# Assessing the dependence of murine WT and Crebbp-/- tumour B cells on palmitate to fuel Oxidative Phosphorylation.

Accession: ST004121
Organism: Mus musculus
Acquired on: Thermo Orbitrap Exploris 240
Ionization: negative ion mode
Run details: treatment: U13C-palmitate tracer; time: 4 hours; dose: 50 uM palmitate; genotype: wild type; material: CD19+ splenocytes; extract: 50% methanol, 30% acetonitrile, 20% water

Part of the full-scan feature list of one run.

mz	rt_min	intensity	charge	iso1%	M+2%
145.098	12.20	7.3e4	-	-	-
208.935	12.20	4.1e4	-	-	-
195.033	12.26	1.8e5	-	-	-
112.937	12.26	5.7e4	-	-	-
73.030	12.28	4.3e5	-	-	-
272.883	12.29	6.5e5	-	-	-
192.911	12.29	2.5e5	-	-	-
114.934	12.29	2.1e5	-	-	-
118.927	12.29	1.3e5	-	-	-
273.883	12.29	1.2e5	-	-	-
196.903	12.29	1.1e5	-	-	-
350.860	12.29	8.9e4	-	-	-
196.910	12.29	8.2e4	-	-	-
118.918	12.29	8.1e4	-	-	-
196.976	12.34	6.4e4	-	-	-
73.030	12.36	4.3e5	-	-	-
235.954	12.38	7.9e4	-	-	-
226.108	12.38	3.6e4	-	-	-
94.982	12.41	3.7e4	-	-	-
293.176	12.44	5.4e4	-	-	-
74.025	12.46	1.3e5	-	-	-
232.925	12.51	1.3e5	-	-	-
173.958	12.51	1.2e5	1	18	-
73.030	12.54	4.3e5	-	-	-
343.063	12.54	6.7e4	-	-	-
81.046	12.55	5.6e5	-	-	-
131.083	12.55	2.4e5	-	-	-
391.040	12.55	4.5e4	-	-	-
237.124	12.57	3.7e5	-	-	-
195.086	12.57	3.2e5	1	9	-
154.947	12.57	2.0e5	-	-	-
74.025	12.57	1.3e5	-	-	-
229.062	12.57	1.3e5	-	-	-
271.081	12.57	1.2e5	-	-	-
178.060	12.57	8.2e4	-	-	-
331.010	12.57	5.4e4	-	-	-
169.098	12.59	3.6e5	1	9	-
293.063	12.59	1.9e5	-	-	-
235.079	12.59	1.3e5	-	-	-
384.192	12.59	1.3e5	1	15	-
